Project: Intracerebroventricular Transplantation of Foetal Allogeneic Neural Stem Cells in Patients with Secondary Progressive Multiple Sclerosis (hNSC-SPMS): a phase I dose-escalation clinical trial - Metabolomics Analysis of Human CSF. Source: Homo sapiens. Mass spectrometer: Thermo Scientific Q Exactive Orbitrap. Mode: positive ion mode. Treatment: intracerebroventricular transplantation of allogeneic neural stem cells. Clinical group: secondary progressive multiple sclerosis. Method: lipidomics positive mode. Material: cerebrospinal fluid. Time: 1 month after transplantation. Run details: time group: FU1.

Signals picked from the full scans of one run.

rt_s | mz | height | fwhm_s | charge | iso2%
121 | 204.090 | 3.7e4 | 7 | - | -
123 | 655.132 | 2.2e5 | 4 | - | -
123 | 392.109 | 8.0e4 | 10 | - | -
123 | 466.104 | 5.9e4 | 7 | - | -
125 | 149.023 | 2.2e5 | 7 | - | -
125 | 310.310 | 1.2e5 | 6 | - | -
125 | 241.085 | 8.7e4 | 10 | - | -
125 | 332.119 | 4.0e4 | 7 | - | -
126 | 387.310 | 2.1e5 | 6 | - | -
126 | 452.394 | 5.2e4 | 7 | - | -
126 | 263.134 | 5.0e4 | 7 | - | -
126 | 297.278 | 4.1e4 | 6 | - | -
126 | 239.148 | 3.4e4 | 10 | - | -
128 | 674.462 | 1.4e5 | 4 | - | -
128 | 780.210 | 9.6e4 | 5 | - | -
128 | 542.103 | 7.2e4 | 11 | - | -
128 | 269.211 | 3.6e4 | 6 | - | -
129 | 449.337 | 2.3e5 | 9 | - | -
129 | 778.210 | 1.9e5 | 5 | - | -
129 | 659.288 | 1.5e5 | 6 | - | -
129 | 393.291 | 1.3e5 | 9 | - | -
129 | 612.216 | 1.0e5 | 9 | - | -
129 | 266.989 | 7.1e4 | 14 | - | -
129 | 195.123 | 6.5e4 | 41 | - | -
129 | 336.326 | 5.7e4 | 12 | - | -
129 | 173.129 | 5.3e4 | 96 | - | -
129 | 762.178 | 4.7e4 | 7 | - | -
129 | 599.113 | 4.1e4 | 15 | - | -
130 | 581.115 | 2.6e5 | 14 | 1 | 34
130 | 268.995 | 1.6e5 | 7 | - | -
130 | 308.025 | 1.6e5 | 6 | - | -
130 | 191.000 | 1.3e5 | 7 | - | -
130 | 563.165 | 8.0e4 | 15 | - | -
130 | 329.036 | 7.7e4 | 10 | - | -
130 | 354.335 | 6.5e4 | 12 | - | -
130 | 253.016 | 5.7e4 | 9 | - | -
130 | 299.257 | 4.6e4 | 9 | - | -
130 | 251.200 | 3.7e4 | 5 | - | -
131 | 507.065 | 1.9e5 | 6 | - | -
131 | 553.811 | 1.4e5 | 11 | - | -
131 | 226.064 | 1.1e5 | 7 | - | -
131 | 339.039 | 1.0e5 | 14 | - | -
131 | 610.239 | 8.8e4 | 11 | - | -
131 | 372.844 | 8.1e4 | 7 | - | -
131 | 554.808 | 8.0e4 | 6 | - | -
131 | 221.084 | 7.5e4 | 6 | - | -
131 | 265.019 | 7.4e4 | 7 | - | -
131 | 325.022 | 7.4e4 | 29 | - | -
131 | 435.257 | 7.2e4 | 7 | - | -
131 | 250.967 | 6.7e4 | 9 | - | -
131 | 369.371 | 6.6e4 | 7 | - | -
131 | 345.068 | 6.2e4 | 11 | - | -
131 | 370.356 | 5.4e4 | 10 | - | -
131 | 208.027 | 4.9e4 | 10 | - | -
133 | 563.075 | 2.4e5 | 5 | - | -
133 | 371.296 | 2.3e5 | 9 | - | -
133 | 613.144 | 2.2e5 | 7 | - | -
133 | 331.284 | 2.0e5 | 7 | - | -
133 | 638.127 | 1.4e5 | 4 | - | -
133 | 655.194 | 1.4e5 | 5 | - | -
133 | 491.035 | 1.4e5 | 7 | - | -
133 | 554.532 | 1.1e5 | 6 | - | -
133 | 619.140 | 8.4e4 | 7 | - | -
133 | 598.115 | 4.9e4 | 11 | - | -
133 | 329.007 | 3.8e4 | 18 | - | -
133 | 222.971 | 3.5e4 | 11 | - | -
134 | 360.064 | 4.2e4 | 11 | - | -
136 | 545.080 | 1.2e5 | 9 | 1 | -
137 | 535.200 | 2.5e5 | 5 | - | -
137 | 238.078 | 2.3e5 | 6 | - | -
137 | 181.071 | 1.9e5 | 7 | - | -
137 | 239.076 | 1.7e5 | 6 | - | -
137 | 163.060 | 1.5e5 | 6 | - | -
137 | 709.145 | 1.4e5 | 10 | 1 | -
137 | 522.204 | 1.4e5 | 4 | - | -
137 | 515.103 | 1.4e5 | 5 | - | -
137 | 450.115 | 1.2e5 | 15 | - | -
137 | 311.098 | 1.0e5 | 11 | - | -
137 | 360.324 | 8.6e4 | 5 | - | -
137 | 228.196 | 7.8e4 | 48 | - | -
137 | 321.315 | 7.2e4 | 7 | - | -
137 | 489.055 | 6.4e4 | 16 | - | -
137 | 492.143 | 5.5e4 | 7 | - | -
137 | 282.279 | 4.3e4 | 98 | - | -
139 | 688.160 | 2.1e5 | 7 | - | -
139 | 379.282 | 6.2e4 | 5 | - | -
139 | 284.030 | 4.4e4 | 12 | - | -
139 | 673.113 | 4.4e4 | 9 | - | -
139 | 210.106 | 3.6e4 | 33 | - | -
140 | 433.084 | 1.2e5 | 12 | - | -
140 | 419.316 | 1.1e5 | 9 | - | -
140 | 324.986 | 9.6e4 | 16 | - | -
140 | 597.114 | 8.8e4 | 20 | - | -
140 | 328.962 | 4.5e4 | 7 | - | -
141 | 401.075 | 2.6e5 | 7 | 1 | -
141 | 561.098 | 2.3e5 | 7 | 1 | 23
141 | 344.976 | 2.3e5 | 7 | - | -
141 | 605.178 | 2.3e5 | 7 | 1 | 46
141 | 462.147 | 1.8e5 | 10 | - | -
141 | 382.044 | 1.8e5 | 9 | 1 | -
